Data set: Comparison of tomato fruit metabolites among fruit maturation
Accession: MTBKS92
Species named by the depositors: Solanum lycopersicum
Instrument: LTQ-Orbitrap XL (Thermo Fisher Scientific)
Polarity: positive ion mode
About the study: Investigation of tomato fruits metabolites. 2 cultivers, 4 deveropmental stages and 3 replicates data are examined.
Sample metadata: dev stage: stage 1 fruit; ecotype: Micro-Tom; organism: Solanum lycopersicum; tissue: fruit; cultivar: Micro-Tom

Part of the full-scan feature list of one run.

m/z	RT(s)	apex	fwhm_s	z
1034.612	1516	8.3e5	18	1
1034.480	1516	6.4e5	15	1
526.314	1516	5.3e5	18	2
416.337	1517	4.4e5	14	-
114.951	1519	1.1e7	18	-
488.169	1519	7.4e5	35	-
578.111	1519	4.4e5	6	-
526.280	1521	5.0e5	13	2
1067.574	1522	3.6e6	11	2
1059.056	1524	1.9e6	18	1
118.395	1526	2.8e6	7	-
1050.051	1526	1.8e6	14	2
1065.548	1527	4.3e7	12	1
741.442	1527	4.0e6	23	1
1059.558	1527	2.1e6	19	2
1066.050	1527	1.6e6	14	1
118.506	1527	1.6e6	7	-
1075.065	1527	1.4e6	17	-
1075.566	1527	6.4e5	17	-
579.390	1528	3.2e6	14	1
578.445	1528	7.1e5	6	-
1082.575	1528	5.1e5	16	-
1065.512	1530	5.2e5	11	1
118.395	1531	2.8e6	8	1
115.062	1531	2.2e6	8	-
1074.062	1531	1.7e6	17	2
578.363	1534	4.3e5	10	-
1101.087	1535	1.1e6	24	2
1100.585	1537	2.7e6	37	1
636.411	1545	1.6e6	12	1
1092.558	1545	4.6e5	14	1
555.296	1546	7.5e5	14	2
576.389	1550	5.6e5	14	1
1032.538	1550	4.7e5	13	1
102.091	1564	7.3e5	15	-
1004.542	1569	3.1e6	13	1
511.288	1569	1.2e6	13	2
355.727	1569	4.7e5	13	2
903.495	1574	3.0e6	10	1
102.091	1593	7.1e5	9	-
102.091	1600	7.2e5	14	-
1004.542	1613	8.2e5	10	1
1181.595	1616	1.0e6	10	1
753.405	1628	3.0e6	13	1
533.301	1635	7.9e5	14	2
1048.569	1636	8.9e5	14	1
592.421	1636	8.8e5	14	1
102.091	1640	8.1e5	21	-
102.091	1659	7.0e5	15	-
918.506	1659	4.7e5	11	1
102.091	1674	6.8e5	19	-
273.076	1690	2.5e7	15	1
102.091	1692	5.3e5	8	-
102.091	1721	6.8e5	26	-
236.184	1731	5.0e5	206	-
102.091	1740	6.6e5	12	-
584.275	1754	5.1e5	12	1
637.338	1778	4.8e5	12	2
102.091	1793	5.6e5	12	-
102.091	1797	6.6e5	12	-
249.206	1861	6.7e5	28	1
102.091	1885	7.9e5	49	-
121.443	1894	4.5e5	6	-
1093.237	1899	9.3e6	12	2
1092.986	1899	7.2e6	12	2
1092.736	1899	3.1e6	15	-
121.471	1899	6.4e5	12	-
121.499	1899	5.9e5	12	-
378.035	1900	1.9e6	2895	-
102.091	1900	7.9e5	15	-
810.916	1900	6.5e5	2535	-
102.091	1906	5.9e5	8	-
102.091	1910	7.2e5	22	-
1107.493	1916	5.1e5	12	1
810.415	1928	7.7e5	2540	1
102.091	1951	7.3e5	48	-
102.091	1962	6.0e5	13	-
228.196	1977	1.0e6	34	1
577.373	1994	3.9e6	13	1
102.091	2034	6.3e5	36	-
102.091	2064	5.9e5	30	-
253.086	2093	2.2e6	18	1
102.091	2093	6.1e5	53	-
102.091	2141	6.3e5	24	-
102.091	2155	6.0e5	16	-
102.091	2193	5.4e5	14	-
102.091	2200	6.0e5	12	-
102.091	2204	5.5e5	16	-
102.091	2220	5.4e5	10	-
102.091	2256	5.6e5	28	-
102.091	2264	5.8e5	20	-
102.091	2280	5.7e5	16	-
102.091	2301	5.3e5	14	-
102.091	2315	5.8e5	16	-
102.091	2331	5.2e5	10	-
316.285	2343	1.2e6	17	1
102.091	2352	5.4e5	25	-
102.091	2383	5.1e5	8	-
102.091	2407	6.0e5	20	-
654.333	2413	1.2e6	18	1
102.091	2440	4.9e5	14	-
288.253	2444	5.3e5	21	1
102.091	2446	5.4e5	26	-
318.300	2454	1.1e6	19	1
102.091	2469	4.7e5	6	-
102.091	2484	5.4e5	24	-
102.091	2557	5.0e5	12	-
102.091	2574	5.4e5	28	-
102.091	2604	4.8e5	26	-
102.091	2667	4.6e5	18	-
102.091	2735	5.1e5	44	-
433.258	2808	9.1e5	36	1
316.285	2872	6.1e5	21	1
235.180	2899	3.9e6	2093	-
102.091	3044	4.4e5	30	-
228.232	3130	4.7e5	21	1
254.248	3264	8.1e5	23	1
344.316	3293	4.5e5	26	1
702.536	3379	5.7e5	38	1
658.510	3390	7.9e5	37	1
614.484	3404	1.0e6	37	1
570.457	3411	1.3e6	38	1
280.263	3415	4.9e5	24	1
526.431	3420	1.3e6	37	1
482.405	3432	1.3e6	39	1
438.379	3441	1.0e6	39	1
394.353	3451	5.1e5	37	1
256.263	3579	6.5e5	22	1
716.552	3579	4.4e5	46	1
628.499	3598	8.2e5	45	1
672.525	3598	6.3e5	45	-
584.473	3618	1.0e6	49	1
540.447	3637	1.0e6	46	-
496.421	3639	1.0e6	49	-
452.394	3665	8.6e5	49	1
408.368	3679	4.7e5	50	1
282.279	3688	4.7e6	23	1
637.305	3998	1.6e6	18	1
654.332	3998	9.4e5	18	1
338.342	4460	9.5e5	24	1
141.959	5874	4.7e5	6	-
139.988	5875	2.6e6	6	1
184.986	5875	2.2e6	6	1
182.985	5875	1.4e6	4	-
140.996	5875	5.5e5	6	1
125.986	5875	5.2e5	7	-
167.013	5875	4.4e5	7	1
141.959	5876	1.4e6	4	-
154.990	5878	6.5e5	7	1
113.964	5878	5.7e5	7	-
132.004	5878	5.1e5	6	-
141.959	5883	1.2e6	29	-
158.003	5883	9.0e5	10	-
132.004	5883	5.8e5	5	-
182.985	5888	1.5e6	19	-
154.990	5889	5.8e5	27	-
158.003	5896	1.0e6	22	-
182.985	5910	1.7e6	14	-
113.964	5910	5.9e5	16	1
141.959	5915	1.2e6	14	-
158.003	5915	9.8e5	33	-
182.985	5922	1.4e6	10	-
141.959	5926	1.1e6	7	-
141.959	5929	1.1e6	9	-
158.003	5945	8.4e5	21	-
102.091	5950	5.7e5	37	-
141.959	5959	9.4e5	9	-
141.959	5966	1.1e6	19	-
102.091	5966	6.6e5	26	-
